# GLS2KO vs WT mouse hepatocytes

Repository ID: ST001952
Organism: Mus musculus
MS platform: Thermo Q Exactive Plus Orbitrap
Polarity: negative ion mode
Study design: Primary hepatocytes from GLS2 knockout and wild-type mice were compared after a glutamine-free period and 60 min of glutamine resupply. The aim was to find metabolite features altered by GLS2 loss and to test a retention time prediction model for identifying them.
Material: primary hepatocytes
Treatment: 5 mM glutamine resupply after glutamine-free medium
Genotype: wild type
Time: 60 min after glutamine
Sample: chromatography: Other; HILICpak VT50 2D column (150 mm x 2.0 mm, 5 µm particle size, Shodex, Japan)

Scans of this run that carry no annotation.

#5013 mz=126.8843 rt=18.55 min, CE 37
strong (>30%): 126.9054

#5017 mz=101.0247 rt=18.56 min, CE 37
strong (>30%): 84.9514

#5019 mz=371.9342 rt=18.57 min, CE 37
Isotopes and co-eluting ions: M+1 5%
strong (>30%): 126.9054

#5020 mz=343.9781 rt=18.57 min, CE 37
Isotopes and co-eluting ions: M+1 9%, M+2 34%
strong (>30%): 71.0369 98.9494
medium (5-30%): 68.8919 120.0659 174.1723 187.9482 252.1623

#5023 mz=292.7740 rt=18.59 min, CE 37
strong (>30%): 126.9055
medium (5-30%): 292.7741

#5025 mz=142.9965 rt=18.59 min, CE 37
strong (>30%): 75.0090
medium (5-30%): 65.1644 65.4457 85.0081 107.0382 132.2704

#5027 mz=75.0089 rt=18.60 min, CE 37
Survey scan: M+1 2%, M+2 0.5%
strong (>30%): 75.0090
medium (5-30%): 72.9933

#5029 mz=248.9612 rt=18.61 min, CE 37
strong (>30%): 98.9494
medium (5-30%): 112.9860 126.9055

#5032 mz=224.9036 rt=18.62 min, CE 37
strong (>30%): 126.9054
weak (<5%): 72.0189

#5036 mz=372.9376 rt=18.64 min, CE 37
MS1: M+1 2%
strong (>30%): 126.9054

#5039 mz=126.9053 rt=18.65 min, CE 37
strong (>30%): 126.9054

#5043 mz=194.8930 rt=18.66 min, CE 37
strong (>30%): 126.9056

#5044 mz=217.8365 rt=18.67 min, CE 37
strong (>30%): 126.9056 217.8369
medium (5-30%): 71.9977
weak (<5%): 82.0291

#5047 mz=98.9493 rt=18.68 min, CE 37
strong (>30%): 98.9493
weak (<5%): 70.9708 82.9544

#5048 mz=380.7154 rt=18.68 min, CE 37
strong (>30%): 126.9054
medium (5-30%): 380.7158

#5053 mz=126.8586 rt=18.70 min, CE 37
strong (>30%): 126.9054

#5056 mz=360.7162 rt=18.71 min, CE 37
strong (>30%): 126.9054 360.7180
medium (5-30%): 74.0114 78.1108 234.0807

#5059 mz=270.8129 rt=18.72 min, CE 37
strong (>30%): 126.9054
medium (5-30%): 71.2411

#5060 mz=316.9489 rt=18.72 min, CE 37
strong (>30%): 112.9861 126.9054
medium (5-30%): 314.2544

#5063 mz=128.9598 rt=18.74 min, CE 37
strong (>30%): 57.3145 71.0021 72.4142 122.5124

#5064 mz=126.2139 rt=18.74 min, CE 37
strong (>30%): 55.8890 72.5079 72.6047 126.2107

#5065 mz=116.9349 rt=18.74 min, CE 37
strong (>30%): 73.0296 116.9350
medium (5-30%): 50.0223

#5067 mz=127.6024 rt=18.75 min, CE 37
strong (>30%): 69.0283 80.0560 112.0168

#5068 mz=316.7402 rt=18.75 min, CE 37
strong (>30%): 112.9861 316.7407
medium (5-30%): 126.9056
weak (<5%): 50.3692 52.3536 60.5461 72.3303 123.4286

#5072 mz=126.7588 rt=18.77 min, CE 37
strong (>30%): 126.9055
weak (<5%): 127.0485

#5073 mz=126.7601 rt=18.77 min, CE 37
strong (>30%): 126.9054
weak (<5%): 127.0498

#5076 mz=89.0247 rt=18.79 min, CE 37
strong (>30%): 71.5656 89.0245
medium (5-30%): 70.1236 80.1168

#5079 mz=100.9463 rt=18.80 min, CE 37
strong (>30%): 100.9464
weak (<5%): 84.9515

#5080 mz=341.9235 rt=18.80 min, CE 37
strong (>30%): 126.9054
weak (<5%): 72.6713

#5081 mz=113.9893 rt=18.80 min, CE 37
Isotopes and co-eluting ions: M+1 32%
strong (>30%): 60.0289 78.1971

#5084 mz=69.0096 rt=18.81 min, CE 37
strong (>30%): 52.8849 53.1545 69.0096

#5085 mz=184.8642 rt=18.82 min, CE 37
strong (>30%): 126.9055 184.8645
medium (5-30%): 59.3587 67.1905 80.0076
weak (<5%): 52.2432 57.7438 62.5214 83.7966

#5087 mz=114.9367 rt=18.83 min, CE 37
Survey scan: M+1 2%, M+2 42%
strong (>30%): 114.9367
medium (5-30%): 71.7294
weak (<5%): 62.6810 70.7158 108.4967 108.7066

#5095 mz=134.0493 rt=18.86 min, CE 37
strong (>30%): 107.0367 134.0478
weak (<5%): 72.8794 92.0254

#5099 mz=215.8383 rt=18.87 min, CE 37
strong (>30%): 126.9056 215.8386
weak (<5%): 57.8156 72.4003 118.0927 128.7661

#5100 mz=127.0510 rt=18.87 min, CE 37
strong (>30%): 126.9054
weak (<5%): 127.0494

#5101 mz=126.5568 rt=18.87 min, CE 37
strong (>30%): 126.9055
weak (<5%): 127.0498

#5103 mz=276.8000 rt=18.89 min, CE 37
strong (>30%): 126.9054 276.8002

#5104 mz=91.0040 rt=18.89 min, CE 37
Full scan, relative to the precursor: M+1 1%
strong (>30%): 53.6120 72.6005 77.6896 78.4920

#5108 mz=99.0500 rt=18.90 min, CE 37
strong (>30%): 82.9544

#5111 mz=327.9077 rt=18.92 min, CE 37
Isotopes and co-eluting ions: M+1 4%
strong (>30%): 126.9053

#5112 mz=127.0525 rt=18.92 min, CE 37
strong (>30%): 126.9053

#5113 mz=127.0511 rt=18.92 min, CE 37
strong (>30%): 126.9055
weak (<5%): 127.0496

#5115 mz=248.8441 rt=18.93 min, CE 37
strong (>30%): 98.9494
medium (5-30%): 112.9861 126.9053 248.8443

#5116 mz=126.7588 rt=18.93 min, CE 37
strong (>30%): 126.9053
weak (<5%): 127.0514

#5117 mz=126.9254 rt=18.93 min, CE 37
strong (>30%): 126.9054
weak (<5%): 127.0517

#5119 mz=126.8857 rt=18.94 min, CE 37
strong (>30%): 126.9054

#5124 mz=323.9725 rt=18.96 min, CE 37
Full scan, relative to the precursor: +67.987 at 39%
strong (>30%): 126.9054
medium (5-30%): 71.3371
weak (<5%): 59.6192 82.8467 213.6389

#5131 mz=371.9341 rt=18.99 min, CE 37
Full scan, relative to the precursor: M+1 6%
strong (>30%): 126.9054

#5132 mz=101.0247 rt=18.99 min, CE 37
strong (>30%): 84.9514

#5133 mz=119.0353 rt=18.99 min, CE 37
strong (>30%): 54.6854 58.0421 72.9932 91.5300 119.0357

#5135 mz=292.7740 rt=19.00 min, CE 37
strong (>30%): 126.9055
medium (5-30%): 292.7743

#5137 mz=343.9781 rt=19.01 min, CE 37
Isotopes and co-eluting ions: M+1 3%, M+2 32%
strong (>30%): 98.9495
medium (5-30%): 59.0361 69.0635 130.8676 188.9277 191.1689 341.2878

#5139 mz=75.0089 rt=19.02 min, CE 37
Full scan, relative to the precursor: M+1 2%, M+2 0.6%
strong (>30%): 75.0091
medium (5-30%): 72.9935

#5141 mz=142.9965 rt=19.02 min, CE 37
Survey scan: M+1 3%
strong (>30%): 75.0090
medium (5-30%): 57.2398 57.4987 59.3340 60.5518 76.4087 85.4881 99.7857 120.4572 121.1790 126.9912

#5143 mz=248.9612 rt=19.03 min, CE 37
strong (>30%): 98.9494
medium (5-30%): 112.9861 126.9054

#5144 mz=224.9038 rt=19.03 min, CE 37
strong (>30%): 126.9055

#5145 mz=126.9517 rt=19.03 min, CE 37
strong (>30%): 126.9054
weak (<5%): 127.0516

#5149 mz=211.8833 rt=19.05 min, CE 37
strong (>30%): 126.9055
medium (5-30%): 211.8835

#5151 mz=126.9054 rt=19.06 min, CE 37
strong (>30%): 126.9055

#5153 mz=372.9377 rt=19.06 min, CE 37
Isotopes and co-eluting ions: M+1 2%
strong (>30%): 126.9054

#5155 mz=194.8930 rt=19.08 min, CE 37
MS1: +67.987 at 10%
strong (>30%): 126.9054

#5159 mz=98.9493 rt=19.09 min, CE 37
strong (>30%): 98.9492
weak (<5%): 82.9543

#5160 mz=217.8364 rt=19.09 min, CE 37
strong (>30%): 71.0372 126.9054 217.8365
medium (5-30%): 67.9529

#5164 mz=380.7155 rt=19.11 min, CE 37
strong (>30%): 126.9054
medium (5-30%): 380.7156

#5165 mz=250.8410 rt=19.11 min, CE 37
strong (>30%): 100.9464
medium (5-30%): 126.9055 250.8414

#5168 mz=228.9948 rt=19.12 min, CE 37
strong (>30%): 51.2281 57.0733 63.3243 82.1469 190.0089

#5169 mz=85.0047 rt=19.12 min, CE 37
strong (>30%): 82.4192 85.0046

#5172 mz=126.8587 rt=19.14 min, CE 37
strong (>30%): 126.9054
weak (<5%): 127.0492

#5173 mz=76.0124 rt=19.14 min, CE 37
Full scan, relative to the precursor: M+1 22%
strong (>30%): 76.0122
medium (5-30%): 51.7679 56.2501

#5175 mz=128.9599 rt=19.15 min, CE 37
strong (>30%): 71.2425
medium (5-30%): 67.5088 71.2389 93.7603 97.3887 103.2324 121.1159

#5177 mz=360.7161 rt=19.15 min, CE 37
strong (>30%): 126.9054 360.7174
medium (5-30%): 93.3921

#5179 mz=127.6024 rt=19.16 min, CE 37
strong (>30%): 70.9897 114.8515

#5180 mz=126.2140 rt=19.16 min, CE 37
strong (>30%): 62.0932 72.6042 88.2128 122.8654 124.2196 126.2109

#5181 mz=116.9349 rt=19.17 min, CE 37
strong (>30%): 73.0297 116.9353
medium (5-30%): 72.5457 82.8612

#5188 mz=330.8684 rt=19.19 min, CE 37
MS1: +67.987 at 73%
strong (>30%): 126.9055 194.8934
medium (5-30%): 54.5660 72.9531 181.4068 187.5558 286.5047 321.5199

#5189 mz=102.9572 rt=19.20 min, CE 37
strong (>30%): 59.0139
weak (<5%): 77.8796

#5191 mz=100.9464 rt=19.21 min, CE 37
strong (>30%): 100.9464
weak (<5%): 84.9515

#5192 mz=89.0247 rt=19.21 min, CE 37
strong (>30%): 71.5643 71.5678 89.0247
medium (5-30%): 69.1407

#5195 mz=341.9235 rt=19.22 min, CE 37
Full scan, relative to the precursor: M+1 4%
strong (>30%): 126.9053
medium (5-30%): 72.4068

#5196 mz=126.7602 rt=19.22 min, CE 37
strong (>30%): 126.9054
weak (<5%): 127.0490

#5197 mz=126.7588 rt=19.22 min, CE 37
strong (>30%): 126.9053
weak (<5%): 127.0494

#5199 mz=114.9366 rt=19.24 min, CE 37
strong (>30%): 114.9365
medium (5-30%): 72.6694
weak (<5%): 54.6353 54.7553 59.3195 63.4072 69.6777 72.6446 72.8937 74.3362 77.2298

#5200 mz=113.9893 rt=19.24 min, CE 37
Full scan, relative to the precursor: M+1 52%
strong (>30%): 71.2752
medium (5-30%): 62.8698 62.9992 66.6018 82.3625

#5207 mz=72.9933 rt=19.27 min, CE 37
strong (>30%): 52.7070 52.8060 69.1791 70.8643 72.9934

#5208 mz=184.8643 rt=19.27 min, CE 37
strong (>30%): 126.9055 184.8643
medium (5-30%): 72.6236
weak (<5%): 69.5773 77.3404 105.9461

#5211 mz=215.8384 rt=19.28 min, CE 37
strong (>30%): 126.9054 215.8385
weak (<5%): 62.1060 72.2720

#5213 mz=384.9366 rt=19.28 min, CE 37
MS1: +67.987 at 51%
strong (>30%): 112.9857
medium (5-30%): 57.5827 75.8325 126.9056 145.8856

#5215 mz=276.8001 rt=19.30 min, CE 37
strong (>30%): 126.9053 276.8001

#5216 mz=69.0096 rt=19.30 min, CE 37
strong (>30%): 69.0096

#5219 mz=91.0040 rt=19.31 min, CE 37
strong (>30%): 58.9605 65.4567
